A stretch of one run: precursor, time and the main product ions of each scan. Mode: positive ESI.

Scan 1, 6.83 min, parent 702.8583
strong (>30%): 226.950 158.963 90.976
medium (5-30%): 362.925 294.937 430.909

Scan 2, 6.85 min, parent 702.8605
strong (>30%): 226.950 158.963 90.976
medium (5-30%): 362.924 430.908
weak (<5%): 294.937 226.973 226.927

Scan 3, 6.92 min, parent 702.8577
strong (>30%): 226.950 158.963 90.976
medium (5-30%): 362.924 430.912 294.938
weak (<5%): 226.973

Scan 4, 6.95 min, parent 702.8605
strong (>30%): 226.950 158.963 90.976
medium (5-30%): 362.925 294.938 430.910
weak (<5%): 226.974 226.917

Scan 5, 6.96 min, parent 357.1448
strong (>30%): 327.176 357.145
medium (5-30%): 297.092 297.165 185.152 83.085 159.064 209.077
weak (<5%): 123.041 237.073 155.142 327.216 197.078 137.057 185.041 91.866 125.132

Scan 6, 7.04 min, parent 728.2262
strong (>30%): 687.438
medium (5-30%): 686.431 359.028 299.061
weak (<5%): 355.067 429.086 91.057 499.857 246.826

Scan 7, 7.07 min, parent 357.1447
strong (>30%): 327.176 357.145
medium (5-30%): 297.093 297.165 159.064 83.085 185.152 209.077
weak (<5%): 165.907 223.930 118.854

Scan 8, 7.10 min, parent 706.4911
strong (>30%): 495.263 439.200 607.387 551.325 663.449
medium (5-30%): 383.138 327.076

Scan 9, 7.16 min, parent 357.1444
strong (>30%): 327.176 357.145
medium (5-30%): 297.093 297.166 185.152
weak (<5%): 83.085 159.064 91.866 155.143 125.132 261.211 134.898 118.148

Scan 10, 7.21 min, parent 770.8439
strong (>30%): 226.950 158.963 90.976
medium (5-30%): 362.923 430.911 294.938
weak (<5%): 414.264 672.779 352.040 758.993 469.868

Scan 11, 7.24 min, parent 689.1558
strong (>30%): 689.154
medium (5-30%): 91.057 362.024 361.023 167.054 169.051
weak (<5%): 433.081 363.026 358.066 432.084 287.007 241.093 93.054 435.888 468.518 227.039 239.093 226.043 360.025 173.840

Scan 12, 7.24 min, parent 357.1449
strong (>30%): 357.145 327.176 297.092
medium (5-30%): 297.165 185.153 159.064
weak (<5%): 237.071 346.072 83.085 162.855 209.234 97.931

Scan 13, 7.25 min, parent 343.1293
strong (>30%): 343.129
medium (5-30%): 313.160 91.865 194.015

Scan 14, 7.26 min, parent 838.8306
strong (>30%): 226.950 158.963
medium (5-30%): 362.924 90.976 430.912 294.936
weak (<5%): 474.103 126.079

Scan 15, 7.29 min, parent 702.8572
strong (>30%): 226.950 158.963 90.976
medium (5-30%): 362.924
weak (<5%): 294.937 430.910 226.973 91.866

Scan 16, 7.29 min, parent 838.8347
strong (>30%): 226.950 158.963 90.976
medium (5-30%): 362.924 430.911 294.936
weak (<5%): 725.858 769.745 466.461 498.905 410.122

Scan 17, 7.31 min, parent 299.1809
strong (>30%): 299.181
medium (5-30%): 253.175 162.997
weak (<5%): 91.865 244.166 199.157

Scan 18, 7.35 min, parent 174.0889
strong (>30%): 174.089 133.063 92.036
medium (5-30%): 150.974 165.007 106.052 111.055 147.078
weak (<5%): 132.055 107.047 134.070 146.997 94.052 110.047 96.031 147.066

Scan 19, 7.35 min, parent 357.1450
strong (>30%): 357.145 327.176
medium (5-30%): 297.093 297.166
weak (<5%): 83.085 159.064 185.153 263.757 264.027 352.217 128.118 155.094

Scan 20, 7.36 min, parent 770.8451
strong (>30%): 226.950 158.963 90.976
medium (5-30%): 362.924 430.910 294.938
weak (<5%): 226.973

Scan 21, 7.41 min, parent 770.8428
strong (>30%): 226.950 158.963 90.976
medium (5-30%): 362.924 430.912 294.937
weak (<5%): 328.820

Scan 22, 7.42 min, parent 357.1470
strong (>30%): 357.145 327.176
medium (5-30%): 297.094 297.165
weak (<5%): 159.064 91.868 185.153 239.180 164.832 244.245 187.003

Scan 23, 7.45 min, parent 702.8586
strong (>30%): 226.950 158.963 90.976
medium (5-30%): 362.924
weak (<5%): 294.938 430.912 226.927

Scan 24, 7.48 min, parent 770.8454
strong (>30%): 226.950 158.963 90.976
medium (5-30%): 362.923 430.911
weak (<5%): 294.938 226.973 226.927

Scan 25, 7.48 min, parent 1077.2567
strong (>30%): 1077.255
medium (5-30%): 91.057 357.066 299.059 360.025 93.054 361.023 1007.634 167.055 300.059 680.686 542.222 355.068 655.752 286.009 286.258
weak (<5%): 163.019

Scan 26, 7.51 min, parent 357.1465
strong (>30%): 357.145
medium (5-30%): 327.176 297.093 297.165
weak (<5%): 159.064 91.864 83.085 194.018 185.152 91.869 268.968

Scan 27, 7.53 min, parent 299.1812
strong (>30%): 299.181
medium (5-30%): 253.176 162.997
weak (<5%): 184.888 145.946

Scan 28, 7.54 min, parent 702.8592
strong (>30%): 226.950 158.963 90.976
medium (5-30%): 362.924 294.936
weak (<5%): 430.911 226.927

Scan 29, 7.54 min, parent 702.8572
strong (>30%): 226.950 158.963 90.976
medium (5-30%): 362.924
weak (<5%): 430.911 294.938

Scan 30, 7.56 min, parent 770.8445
strong (>30%): 226.950 158.963 90.976
medium (5-30%): 362.924 430.910
weak (<5%): 226.973 294.937 226.927 91.865

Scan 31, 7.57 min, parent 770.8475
strong (>30%): 226.950 158.963 90.976
medium (5-30%): 362.924 430.912
weak (<5%): 294.937 226.927 226.973

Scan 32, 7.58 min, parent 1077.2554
strong (>30%): 1077.254
medium (5-30%): 91.057 91.866 285.008 301.057 154.915

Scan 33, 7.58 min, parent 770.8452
strong (>30%): 226.950 158.963 90.976
medium (5-30%): 362.924 430.911 294.937
weak (<5%): 226.926

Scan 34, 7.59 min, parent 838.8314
strong (>30%): 226.950 158.963
medium (5-30%): 90.976 362.924 430.910 294.938
weak (<5%): 91.865 580.827 226.916 440.530 641.648 756.246

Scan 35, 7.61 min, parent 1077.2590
strong (>30%): 1077.256
medium (5-30%): 91.057 357.065 91.869 360.026 91.864 892.373 793.719 728.434 359.067 112.101 190.772

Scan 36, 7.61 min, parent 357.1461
strong (>30%): 357.145
medium (5-30%): 297.093 327.176
weak (<5%): 159.064 185.153 297.165 197.771 231.016 258.836

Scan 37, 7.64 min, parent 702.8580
strong (>30%): 226.950 158.963 90.976
medium (5-30%): 362.924 430.912
weak (<5%): 294.938 226.927

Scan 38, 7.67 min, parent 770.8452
strong (>30%): 226.950 158.963
medium (5-30%): 90.976 362.924 430.910
weak (<5%): 294.937 226.973

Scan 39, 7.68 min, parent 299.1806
strong (>30%): 299.181
medium (5-30%): 253.177 162.996
weak (<5%): 255.131 80.871 90.098 91.042 165.856

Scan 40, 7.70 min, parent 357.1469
strong (>30%): 357.145
medium (5-30%): 297.092 327.176 159.064 91.865
weak (<5%): 237.071 185.153 263.813 153.848 295.708 242.962 78.027

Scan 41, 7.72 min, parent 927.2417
strong (>30%): 927.242
medium (5-30%): 91.057 91.865 299.060 199.073 381.790 151.116
weak (<5%): 199.932

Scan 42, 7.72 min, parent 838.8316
strong (>30%): 226.950 158.963
medium (5-30%): 90.976 362.924 430.911
weak (<5%): 294.938 226.927 629.938 665.639 249.061 793.401

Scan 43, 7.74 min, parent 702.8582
strong (>30%): 226.950 158.963 90.976
medium (5-30%): 362.924 294.936 430.911

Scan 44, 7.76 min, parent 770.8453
strong (>30%): 226.950 158.963 90.976
medium (5-30%): 362.924 430.909
weak (<5%): 294.937 226.927 226.973

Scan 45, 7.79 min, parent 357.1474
strong (>30%): 357.145 297.093
medium (5-30%): 327.176 159.065

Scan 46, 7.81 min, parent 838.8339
strong (>30%): 226.950 158.963
medium (5-30%): 90.976 362.924 430.911
weak (<5%): 294.938 226.973 226.926 738.624 609.257

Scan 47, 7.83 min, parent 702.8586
strong (>30%): 226.950 158.963 90.976
medium (5-30%): 362.924
weak (<5%): 294.937 430.911 226.927

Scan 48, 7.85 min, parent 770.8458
strong (>30%): 226.950 158.963 90.976
medium (5-30%): 362.924 430.910 294.937
weak (<5%): 226.973 226.927

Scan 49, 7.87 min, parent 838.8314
strong (>30%): 226.950 158.963
medium (5-30%): 362.924 90.976 430.911 294.939
weak (<5%): 226.927 226.984

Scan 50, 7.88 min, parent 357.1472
strong (>30%): 357.145 297.093
medium (5-30%): 327.176 159.065
weak (<5%): 297.165 189.028

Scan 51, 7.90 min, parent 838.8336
strong (>30%): 226.950 158.963
medium (5-30%): 90.976 362.925 430.910
weak (<5%): 294.938 226.973 437.442

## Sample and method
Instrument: Q Exactive
Run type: blank
Study: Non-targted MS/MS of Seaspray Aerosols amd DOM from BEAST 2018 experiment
